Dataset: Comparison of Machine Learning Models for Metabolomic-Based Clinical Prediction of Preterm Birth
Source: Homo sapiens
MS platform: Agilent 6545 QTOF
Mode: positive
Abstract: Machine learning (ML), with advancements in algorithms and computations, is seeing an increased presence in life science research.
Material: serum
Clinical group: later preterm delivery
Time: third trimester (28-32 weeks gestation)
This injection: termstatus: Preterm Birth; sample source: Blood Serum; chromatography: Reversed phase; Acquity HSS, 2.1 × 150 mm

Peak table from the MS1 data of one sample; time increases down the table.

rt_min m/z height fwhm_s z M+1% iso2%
7.57 209.115 5.3e2 7 - - -
7.57 473.301 5.2e2 11 2 56 -
7.57 183.138 5.2e2 4 - - -
7.58 462.279 2.5e3 9 2 43 -
7.58 726.467 5.0e2 9 - - -
7.58 407.262 4.8e2 9 - - -
7.58 681.437 1.4e3 9 - - -
7.58 259.094 1.0e3 4 - - -
7.58 594.357 8.2e2 8 2 57 -
7.59 374.728 4.9e2 7 - - -
7.59 616.369 4.8e2 8 2 59 -
7.59 158.154 2.1e3 3 - - -
7.59 550.331 1.2e3 11 1 28 -
7.59 637.411 1.1e3 11 1 35 -
7.59 572.344 1.0e3 10 - - -
7.60 440.768 1.2e3 10 - - -
7.60 528.820 8.2e2 10 - - -
7.61 239.125 1.3e3 5 - - -
7.61 239.162 5.9e2 6 - - -
7.61 91.054 5.3e2 4 - - -
7.61 148.562 5.2e2 3 - - -
7.61 593.385 9.8e2 11 - - -
7.61 405.250 8.8e2 3 - - -
7.61 136.059 5.4e2 3 - - -
7.62 221.151 7.6e2 9 - - -
7.63 301.140 1.5e3 4 - - -
7.65 297.167 2.3e3 7 - - -
7.65 88.509 5.6e2 52 - - -
7.66 506.337 3.0e3 7 1 16 -
7.66 549.356 1.0e3 8 - - -
7.66 500.378 8.4e2 7 - - -
7.66 286.143 2.3e3 3 1 21 -
7.66 225.128 1.8e3 6 - - -
7.66 221.115 1.1e3 4 - - -
7.66 203.146 7.3e2 7 - - -
7.66 238.142 7.0e2 6 - - -
7.67 513.295 4.9e2 11 - - -
7.67 249.109 1.0e3 4 - - -
7.67 491.281 6.4e2 13 2 53 -
7.68 447.255 6.1e2 19 - - -
7.68 277.141 2.6e3 4 1 16 -
7.69 548.340 2.3e3 6 - - -
7.69 219.135 1.1e3 14 - - -
7.70 203.104 1.9e3 4 - - -
7.70 315.214 9.6e2 7 - - -
7.71 181.122 1.3e3 4 - - -
7.71 206.117 1.2e3 4 - - -
7.71 469.269 6.8e2 10 - - -
7.71 343.295 8.5e2 3 - - -
7.72 268.188 1.8e3 8 - - -
7.72 288.645 7.4e2 3 2 44 -
7.72 253.140 2.2e3 5 - - -
7.72 519.294 1.1e3 3 1 28 -
7.72 541.273 7.0e2 4 - - -
7.72 225.146 5.8e2 5 - - -
7.72 425.243 5.5e2 11 - - -
7.73 279.156 2.6e3 5 - - -
7.73 231.063 1.4e3 4 - - -
7.73 153.127 8.0e2 4 - - -
7.73 185.154 1.7e3 3 - - -
7.73 163.039 5.9e2 4 - - -
7.74 237.146 1.3e3 9 - - -
7.74 281.172 9.4e2 16 - - -
7.75 208.134 2.9e3 4 - - -
7.75 213.128 1.7e3 4 - - -
7.75 289.201 7.3e2 4 - - -
7.77 191.146 6.8e2 5 - - -
7.77 329.194 6.1e2 5 - - -
7.77 180.101 5.9e2 4 - - -
7.77 223.167 6.6e2 4 - - -
7.79 255.168 2.3e3 4 - - -
7.79 327.191 6.1e2 3 - - -
7.80 316.188 9.4e2 4 - - -
7.82 172.169 1.6e3 4 - - -
7.82 195.101 5.7e2 5 - - -
7.83 208.065 8.8e2 4 - - -
7.84 180.136 2.5e3 4 - - -
7.84 209.114 6.8e2 9 - - -
7.84 255.193 6.6e2 3 - - -
7.85 107.951 7.9e2 26 - - -
7.85 139.581 7.1e2 3 - - -
7.85 405.187 5.9e2 4 - - -
7.85 413.136 5.9e2 10 - - -
7.85 359.182 5.8e2 6 - - -
7.85 251.125 1.3e3 4 - - -
7.85 391.208 1.1e3 4 - - -
7.85 351.214 7.7e2 4 - - -
7.85 214.253 6.0e2 6 - - -
7.85 242.284 5.8e2 4 - - -
7.86 253.177 3.6e3 4 1 15 -
7.87 109.101 7.7e2 5 - - -
7.87 483.255 6.8e2 4 - - -
7.87 667.419 5.0e2 13 - - -
7.87 200.164 4.9e2 4 - - -
7.87 230.248 2.7e3 5 1 19 -
7.87 247.167 8.4e2 4 - - -
7.88 411.197 5.9e2 4 - - -
7.88 293.135 7.4e2 5 - - -
7.88 142.976 5.3e2 89 - - -
7.89 431.260 1.8e3 7 1 22 -
7.89 283.151 6.2e2 5 - - -
7.89 486.362 6.0e2 10 - - -
7.89 554.861 5.9e2 8 - - -
7.89 262.178 5.2e2 3 - - -
7.89 535.338 2.3e3 11 - - -
7.89 601.365 1.0e3 10 2 54 -
7.89 623.390 9.8e2 11 - - -
7.91 579.853 7.2e2 9 - - -
7.91 513.313 1.7e3 11 2 60 -
7.91 557.339 1.7e3 9 1 19 -
7.91 579.364 1.7e3 12 1 27 -
7.91 535.828 9.8e2 9 - - -
7.91 289.140 5.5e2 4 - - -
7.92 491.314 3.4e3 10 1 20 -
7.92 295.188 9.0e2 6 - - -
7.93 503.318 2.6e3 7 1 23 -
7.93 583.254 2.4e3 3 1 31 -
7.93 536.343 5.2e2 11 - - -
7.93 491.802 1.1e3 9 - - -
7.93 532.848 5.9e2 10 - - -
7.94 236.073 6.3e2 5 - - -
7.94 138.006 4.9e2 3 - - -
7.95 239.162 3.1e3 4 1 15 -
7.95 219.048 2.1e3 4 - - -
7.95 633.254 1.9e3 3 1 36 -
7.95 158.519 1.8e3 4 - - -
7.95 315.213 1.2e3 5 - - -
7.95 175.024 8.6e2 4 - - -
7.95 171.027 8.0e2 4 - - -
7.95 198.973 6.7e2 4 - - -
7.95 258.534 2.7e3 3 2 27 -
7.95 238.021 2.2e3 3 2 29 -
7.95 302.999 1.3e3 4 - - -
7.95 557.841 8.7e2 10 - - -
7.95 339.177 8.2e2 5 - - -
7.95 347.041 6.6e2 3 - - -
7.95 180.012 5.7e2 3 - - -
7.95 249.109 5.6e2 4 - - -
7.95 466.809 4.9e2 12 - - -
7.96 178.014 3.3e3 4 2 21 -
7.96 179.014 1.4e3 3 2 28 -
7.96 150.016 9.0e2 4 - - -
7.96 162.038 7.0e2 4 - - -
7.96 459.068 6.3e2 4 - - -
7.96 442.336 6.0e2 11 - - -
7.96 177.516 5.6e2 3 - - -
7.96 266.520 5.3e2 3 - - -
7.96 95.049 5.0e2 3 - - -
7.96 321.166 1.4e3 4 - - -
7.96 359.239 1.3e3 10 - - -
7.97 510.835 5.4e2 10 - - -
7.98 469.287 1.9e3 12 2 46 -
7.98 303.156 9.2e2 4 - - -
7.98 488.822 5.4e2 10 - - -
7.98 367.211 8.9e2 5 - - -
7.98 101.949 6.1e2 53 - - -
7.99 385.221 1.2e3 4 - - -
7.99 447.776 9.2e2 12 - - -
7.99 225.195 6.4e2 3 - - -
8.00 425.260 1.6e3 11 2 47 -
8.00 212.089 6.0e2 3 - - -
8.00 172.169 3.6e3 4 1 12 -
8.00 249.206 5.1e2 4 - - -
8.00 403.749 5.0e2 15 - - -
8.01 277.141 1.4e3 8 - - -
8.03 250.149 6.1e2 10 - - -
8.04 273.145 6.2e2 7 - - -
8.04 385.138 1.2e3 4 - - -
8.04 387.135 4.9e2 3 - - -
8.05 225.148 1.1e3 4 - - -
8.05 381.234 6.7e2 10 - - -
8.05 498.289 4.9e2 12 - - -
8.06 247.130 2.2e3 4 - - -
8.06 223.130 1.5e3 5 - - -
8.07 739.479 5.3e2 10 - - -
8.08 70.012 2.4e3 117 - - -
8.08 403.251 1.1e3 4 - - -
8.08 275.184 5.0e2 3 - - -
8.09 84.959 2.1e3 134 - - -
8.09 102.970 1.1e3 134 - - -
8.09 209.154 7.7e2 5 - - -
8.10 695.453 5.5e2 11 - - -
8.11 307.187 2.0e3 4 1 15 -
8.11 158.962 3.7e3 128 - - -
8.11 225.128 8.1e2 6 - - -
8.11 178.123 6.1e2 4 - - -
8.11 491.303 5.4e2 3 - - -
8.12 358.294 1.4e3 3 - - -
8.12 417.245 7.9e2 7 - - -
8.13 461.271 6.1e2 9 - - -
8.14 265.104 8.4e2 5 - - -
8.15 305.172 7.7e2 7 - - -
8.16 325.161 5.4e2 15 - - -
8.18 425.214 8.5e2 6 - - -
8.18 651.427 5.0e2 13 - - -
8.19 369.224 1.8e3 4 1 20 -
8.19 299.182 2.3e3 5 1 14 -
8.20 305.208 1.5e3 5 - - -
8.20 257.071 1.4e3 4 - - -
8.20 244.637 9.9e2 4 2 39 -
